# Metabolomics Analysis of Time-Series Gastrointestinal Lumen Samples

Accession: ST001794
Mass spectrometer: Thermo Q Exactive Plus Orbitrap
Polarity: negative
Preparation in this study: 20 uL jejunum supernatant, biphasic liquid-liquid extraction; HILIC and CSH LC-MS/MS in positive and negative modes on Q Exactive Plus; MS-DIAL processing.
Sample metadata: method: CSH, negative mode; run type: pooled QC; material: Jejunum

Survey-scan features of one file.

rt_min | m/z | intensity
0.39 | 293.175 | 5.4e5
0.39 | 116.933 | 5.3e5
0.39 | 517.281 | 4.9e5
0.39 | 116.077 | 4.6e5
0.39 | 378.100 | 4.2e5
0.39 | 261.123 | 4.2e5
0.39 | 200.128 | 3.8e5
0.39 | 451.314 | 3.8e5
0.39 | 133.049 | 3.4e5
0.39 | 124.574 | 3.1e5
0.39 | 304.212 | 2.4e5
0.39 | 277.118 | 1.5e5
0.40 | 212.133 | 1.1e6
0.40 | 114.935 | 1.1e6
0.40 | 840.403 | 1.0e6
0.40 | 325.183 | 9.8e5
0.40 | 212.020 | 9.5e5
0.40 | 567.169 | 8.9e5
0.40 | 253.092 | 6.4e5
0.40 | 856.398 | 5.5e5
0.40 | 227.139 | 5.0e5
0.40 | 379.102 | 2.4e5
0.41 | 119.033 | 9.9e5
0.41 | 289.070 | 8.8e5
0.41 | 477.102 | 8.7e5
0.41 | 481.242 | 8.6e5
0.41 | 243.061 | 8.1e5
0.41 | 279.037 | 7.9e5
0.41 | 239.076 | 7.8e5
0.41 | 387.112 | 5.8e5
0.41 | 149.044 | 5.5e5
0.41 | 497.107 | 5.3e5
0.41 | 323.097 | 5.2e5
0.41 | 195.086 | 4.5e5
0.41 | 277.072 | 4.2e5
0.41 | 213.016 | 3.5e5
0.41 | 209.063 | 3.1e5
0.41 | 187.040 | 2.9e5
0.41 | 263.076 | 2.8e5
0.41 | 125.023 | 2.7e5
0.41 | 165.018 | 2.7e5
0.41 | 203.081 | 1.1e6
0.41 | 237.060 | 9.5e5
0.41 | 305.050 | 9.2e5
0.41 | 131.033 | 8.2e5
0.41 | 142.997 | 7.5e5
0.41 | 307.081 | 7.4e5
0.41 | 116.070 | 7.2e5
0.41 | 209.021 | 7.0e5
0.41 | 352.102 | 6.8e5
0.41 | 350.086 | 6.7e5
0.41 | 173.007 | 6.3e5
0.41 | 469.112 | 5.7e5
0.41 | 145.060 | 5.3e5
0.41 | 188.099 | 4.9e5
0.41 | 483.131 | 4.5e5
0.41 | 197.067 | 4.2e5
0.41 | 309.060 | 4.1e5
0.41 | 241.082 | 4.1e5
0.41 | 346.149 | 4.0e5
0.41 | 311.076 | 4.0e5
0.41 | 433.112 | 3.8e5
0.41 | 163.059 | 3.7e5
0.41 | 323.076 | 3.1e5
0.41 | 221.065 | 3.0e5
0.41 | 393.081 | 2.6e5
0.41 | 467.117 | 2.5e5
0.41 | 333.060 | 1.1e5
0.42 | 165.040 | 1.0e6
0.42 | 214.143 | 9.4e5
0.42 | 349.091 | 8.1e5
0.42 | 147.028 | 7.9e5
0.42 | 219.050 | 7.5e5
0.42 | 177.039 | 6.8e5
0.42 | 164.034 | 4.4e5
0.42 | 201.112 | 3.5e5
0.42 | 397.076 | 3.4e5
0.42 | 235.060 | 3.3e5
0.42 | 337.055 | 3.1e5
0.42 | 159.101 | 3.0e5
0.42 | 176.034 | 3.0e5
0.42 | 125.095 | 2.4e5
0.42 | 319.081 | 2.3e5
0.42 | 147.945 | 2.1e5
0.42 | 307.044 | 2.0e5
0.43 | 387.025 | 7.1e5
0.44 | 324.178 | 6.6e5
0.44 | 422.238 | 6.1e5
0.44 | 366.089 | 3.4e5
0.44 | 166.049 | 2.7e5
0.44 | 153.054 | 2.5e5
0.44 | 246.074 | 2.5e5
0.44 | 348.071 | 1.8e5
0.44 | 287.055 | 9.2e5
0.44 | 205.043 | 8.0e5
0.44 | 285.181 | 7.7e5
0.44 | 596.285 | 6.8e5
0.44 | 240.134 | 5.1e5
0.44 | 185.117 | 4.6e5
0.44 | 116.077 | 4.0e5
0.44 | 445.206 | 3.4e5
0.44 | 485.144 | 3.2e5
0.44 | 343.211 | 3.0e5
0.44 | 415.102 | 3.0e5
0.45 | 329.232 | 9.6e5
0.45 | 225.159 | 8.0e5
0.45 | 913.613 | 6.8e5
0.45 | 317.065 | 5.6e5
0.45 | 175.023 | 4.6e5
0.45 | 470.286 | 4.3e5
0.45 | 305.159 | 3.9e5
0.45 | 253.143 | 3.4e5
0.45 | 166.031 | 1.6e5
0.46 | 214.080 | 7.5e5
0.46 | 498.079 | 6.8e5
0.46 | 449.271 | 6.1e5
0.46 | 546.281 | 4.3e5
0.46 | 199.132 | 4.0e5
0.46 | 146.023 | 3.5e5
0.46 | 449.131 | 3.5e5
0.46 | 244.063 | 3.2e5
0.46 | 147.043 | 1.6e5
0.47 | 612.311 | 1.1e6
0.47 | 919.599 | 1.1e6
0.47 | 947.600 | 1.0e6
0.47 | 124.574 | 9.3e5
0.47 | 124.822 | 5.6e5
0.47 | 784.388 | 5.5e5
0.47 | 211.132 | 5.3e5
0.47 | 121.028 | 5.0e5
0.47 | 309.169 | 4.3e5
0.47 | 377.271 | 6.4e5
0.47 | 144.044 | 5.9e5
0.47 | 509.309 | 5.8e5
0.47 | 293.175 | 5.6e5
0.47 | 304.209 | 3.8e5
0.47 | 184.042 | 2.5e5
0.47 | 135.034 | 2.1e5
0.48 | 315.135 | 5.9e5
0.48 | 267.065 | 5.7e5
0.48 | 211.096 | 3.1e5
0.48 | 327.086 | 3.0e5
0.48 | 213.148 | 2.5e5
0.48 | 358.150 | 2.2e5
0.49 | 138.018 | 4.4e5
0.49 | 285.039 | 4.2e5
0.49 | 272.128 | 3.2e5
0.49 | 555.297 | 3.1e5
0.49 | 141.047 | 1.9e5
0.49 | 151.038 | 1.6e5
0.49 | 167.033 | 1.4e5
0.49 | 165.039 | 1.3e5
0.50 | 469.363 | 3.9e5
0.50 | 352.102 | 1.5e5
0.50 | 127.000 | 9.7e5
0.50 | 215.031 | 9.2e5
0.50 | 191.054 | 7.1e5
0.50 | 513.287 | 3.6e5
0.50 | 224.164 | 3.4e5
0.50 | 150.000 | 2.6e5
0.50 | 480.277 | 2.1e5
0.50 | 373.009 | 1.9e5
0.50 | 311.055 | 1.6e5
0.50 | 177.054 | 1.4e5
0.50 | 154.060 | 1.3e5
0.50 | 147.945 | 1.3e5
0.51 | 239.128 | 3.1e5
0.51 | 249.148 | 2.2e5
0.51 | 299.005 | 1.7e5
0.51 | 273.076 | 1.6e5
0.51 | 447.091 | 1.4e5
0.51 | 345.014 | 1.2e5
0.51 | 213.089 | 1.2e5
0.52 | 313.118 | 8.2e5
0.52 | 309.206 | 1.8e5
0.52 | 557.313 | 1.7e5
0.52 | 291.006 | 1.6e5
0.52 | 213.133 | 1.2e5
0.53 | 538.319 | 7.9e5
0.53 | 143.106 | 7.7e5
0.53 | 155.106 | 3.0e5
0.53 | 217.047 | 2.3e5
0.53 | 631.382 | 2.2e5
0.53 | 549.287 | 1.9e5
0.53 | 135.028 | 1.1e5
0.54 | 329.084 | 5.6e5
0.54 | 494.292 | 4.4e5
0.54 | 212.126 | 4.0e5
0.54 | 639.409 | 2.3e5
0.54 | 140.986 | 1.3e5
0.55 | 249.148 | 4.2e5
0.55 | 375.240 | 1.3e5
0.55 | 358.945 | 1.3e5
0.57 | 313.237 | 5.8e5
0.57 | 143.048 | 4.4e5
0.57 | 541.318 | 2.5e5
0.57 | 211.226 | 2.1e5
0.57 | 213.135 | 1.3e5
0.57 | 169.122 | 5.0e5
0.57 | 335.221 | 3.6e5
